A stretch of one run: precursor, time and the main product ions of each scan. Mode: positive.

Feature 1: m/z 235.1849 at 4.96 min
86.0986 | 999; 87.0993 | 629; 100.9100 | 140; 203.1315 | 230; 210.9469 | 177; 215.0636 | 358

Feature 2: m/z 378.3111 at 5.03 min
95.0604 | 44; 186.9648 | 34; 245.1496 | 31; 275.2430 | 26; 303.2697 | 26; 305.2930 | 309; 306.2924 | 77; 316.1788 | 29; 332.2463 | 26; 332.3025 | 247; 333.1795 | 32; 335.3242 | 41; 361.0678 | 29; 378.3068 | 999

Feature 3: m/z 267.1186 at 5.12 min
119.0486 | 999; 131.0756 | 404; 137.0619 | 372; 197.1179 | 383; 207.0993 | 563; 221.0115 | 414; 240.2787 | 744; 249.1238 | 935

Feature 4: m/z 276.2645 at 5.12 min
91.0522 | 999; 129.1304 | 492; 157.0463 | 470; 163.1438 | 397; 184.2103 | 426; 186.9963 | 264; 230.0066 | 433; 231.1345 | 110; 233.1236 | 220; 234.8613 | 110; 237.1832 | 316; 257.2724 | 500; 261.7252 | 184

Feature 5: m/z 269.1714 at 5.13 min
268.1551 | 130; 269.1758 | 999

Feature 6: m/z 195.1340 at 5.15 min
111.0467 | 226; 126.9724 | 192; 164.1442 | 171; 195.1378 | 999

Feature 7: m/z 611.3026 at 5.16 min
115.0714 | 269; 117.0910 | 235; 124.0793 | 265; 133.0861 | 431; 177.1153 | 999; 221.1469 | 197; 238.9360 | 238; 251.9581 | 182; 283.1836 | 246; 308.9672 | 197; 393.1853 | 227; 439.2449 | 254; 609.3069 | 250; 611.3080 | 503

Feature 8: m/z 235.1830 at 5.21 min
86.0955 | 999; 87.1027 | 194; 103.0176 | 210; 108.9097 | 201; 125.0324 | 446; 127.0106 | 149; 190.9781 | 133; 193.1482 | 71; 195.9913 | 178; 217.1024 | 288; 231.9227 | 168

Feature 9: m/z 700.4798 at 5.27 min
90.0628 | 102; 219.1248 | 108; 238.2537 | 102; 251.2189 | 110; 268.2620 | 935; 269.2663 | 184; 277.0765 | 107; 286.2764 | 999; 287.2747 | 244; 327.8572 | 97; 415.2377 | 113; 437.1890 | 105; 437.2298 | 148; 700.4879 | 194

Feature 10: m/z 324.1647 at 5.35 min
131.0834 | 611; 133.0651 | 522; 151.0765 | 544; 176.0809 | 999; 178.0880 | 733; 187.1098 | 766; 202.0933 | 466; 203.1112 | 644; 212.0964 | 844; 230.1309 | 655; 231.1348 | 522; 243.1030 | 921; 283.1667 | 688; 283.3016 | 821

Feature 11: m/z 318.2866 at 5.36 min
97.0984 | 112; 108.0842 | 108; 141.1593 | 92; 218.9700 | 118; 252.2658 | 124; 263.2125 | 126; 264.2709 | 300; 265.2453 | 102; 282.2825 | 999; 282.3273 | 106; 283.2792 | 141; 299.0762 | 110; 300.2922 | 518; 301.3070 | 100

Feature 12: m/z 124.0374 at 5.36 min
123.0894 | 125; 124.0374 | 713; 124.0608 | 42; 124.0874 | 999; 124.1069 | 172

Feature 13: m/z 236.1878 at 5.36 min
86.0946 | 999; 99.0388 | 84; 218.1234 | 324; 236.1850 | 957

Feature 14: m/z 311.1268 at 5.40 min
123.0109 | 85; 141.0503 | 85; 142.9407 | 137; 147.0847 | 96; 240.2446 | 110; 268.2616 | 93; 291.1953 | 20; 293.2151 | 23; 295.2215 | 87; 307.2660 | 34; 309.2276 | 88; 311.1263 | 999

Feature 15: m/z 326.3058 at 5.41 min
83.0853 | 218; 111.1150 | 154; 162.0853 | 195; 189.1237 | 111; 195.0910 | 99; 199.1452 | 147; 209.1256 | 99; 268.2549 | 250; 285.2806 | 144; 308.2966 | 999; 309.2983 | 288; 310.2928 | 114; 326.3104 | 589

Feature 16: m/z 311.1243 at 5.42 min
138.1319 | 44; 151.0539 | 78; 155.1425 | 70; 168.0405 | 75; 189.1099 | 78; 277.1836 | 47; 282.2740 | 33; 290.9121 | 69; 292.1941 | 51; 309.2911 | 96; 311.1250 | 999

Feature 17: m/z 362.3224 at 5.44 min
109.0989 | 180; 156.0757 | 180; 211.0925 | 245; 248.0490 | 144; 319.2302 | 170; 327.2103 | 108; 341.1237 | 159; 343.2931 | 170; 344.3227 | 350; 357.9283 | 123; 360.1078 | 126; 360.3203 | 281; 360.3988 | 141; 362.3274 | 999

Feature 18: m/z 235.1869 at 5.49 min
86.0952 | 652; 119.0524 | 999; 189.0530 | 340; 191.9596 | 340; 212.9891 | 367; 218.9597 | 245

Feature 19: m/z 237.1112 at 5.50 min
86.0974 | 131; 87.0997 | 81; 119.0484 | 999; 120.0520 | 138; 137.0608 | 99; 172.9728 | 58; 186.0450 | 38; 190.1167 | 53; 202.9237 | 54; 216.0668 | 72; 219.1052 | 57; 235.1774 | 172

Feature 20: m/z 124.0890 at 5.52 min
84.0453 | 98; 124.0863 | 999

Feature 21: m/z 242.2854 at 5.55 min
125.0322 | 150; 175.0398 | 135; 198.0369 | 83; 215.0327 | 145; 223.2015 | 130; 242.2860 | 999

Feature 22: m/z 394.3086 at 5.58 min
110.0774 | 783; 156.8631 | 411; 157.1177 | 274; 159.0766 | 744; 186.0912 | 392; 257.9770 | 411; 279.9309 | 686; 287.7666 | 587; 307.0796 | 999; 319.1371 | 960; 329.1766 | 979; 338.9996 | 842; 354.1716 | 686; 356.2532 | 744

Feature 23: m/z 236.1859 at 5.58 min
86.0952 | 317; 87.1001 | 127; 99.9858 | 63; 124.0406 | 106; 151.9779 | 91; 211.9360 | 67; 212.2636 | 50; 212.9964 | 99; 218.9693 | 75; 236.1826 | 999

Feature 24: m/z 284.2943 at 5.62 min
85.0683 | 229; 153.0922 | 200; 177.0277 | 183; 203.0621 | 175; 242.2886 | 187; 245.0715 | 175; 251.1926 | 200; 254.2816 | 179; 267.2665 | 175; 284.2967 | 999

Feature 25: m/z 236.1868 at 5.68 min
86.0992 | 999

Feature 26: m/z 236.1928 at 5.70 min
86.0966 | 999; 125.0304 | 274; 139.1108 | 270; 175.1565 | 346; 177.0922 | 225; 223.0410 | 202

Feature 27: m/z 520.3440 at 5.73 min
89.0602 | 201; 104.1102 | 371; 184.0732 | 999; 185.0886 | 197; 247.9234 | 197; 279.1844 | 286; 285.1898 | 165; 331.1762 | 189; 405.2814 | 197; 420.0525 | 205; 425.2698 | 234; 446.1913 | 197; 465.3439 | 177; 502.3374 | 165

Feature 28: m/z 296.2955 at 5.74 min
97.1029 | 153; 137.0619 | 130; 236.2335 | 107; 243.0848 | 107; 243.8492 | 115; 247.0919 | 138; 257.2365 | 87; 259.1994 | 133; 266.2818 | 122; 275.2490 | 122; 279.1607 | 115; 279.2307 | 120; 281.0796 | 115; 296.2911 | 999

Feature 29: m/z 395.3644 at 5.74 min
98.1000 | 450; 166.0434 | 352; 180.1698 | 434; 201.0714 | 377; 279.2786 | 401; 290.1775 | 393; 320.2955 | 999; 321.2480 | 401; 339.1913 | 368; 357.1403 | 450; 377.2908 | 401; 377.3596 | 450; 393.1590 | 491; 393.3905 | 426

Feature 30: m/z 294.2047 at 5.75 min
97.0278 | 85; 137.0965 | 121; 179.1455 | 91; 211.1233 | 76; 243.2132 | 64; 266.2933 | 53; 277.1857 | 79; 280.7630 | 123; 284.0653 | 104; 294.2029 | 999

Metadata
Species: Homo sapiens
Mass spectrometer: maXis
Preparation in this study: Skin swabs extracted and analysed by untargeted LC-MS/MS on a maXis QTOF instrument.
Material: skin swab
Clinical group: psoriasis
Data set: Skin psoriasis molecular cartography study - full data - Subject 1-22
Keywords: Skin, Psoriasis
MassIVE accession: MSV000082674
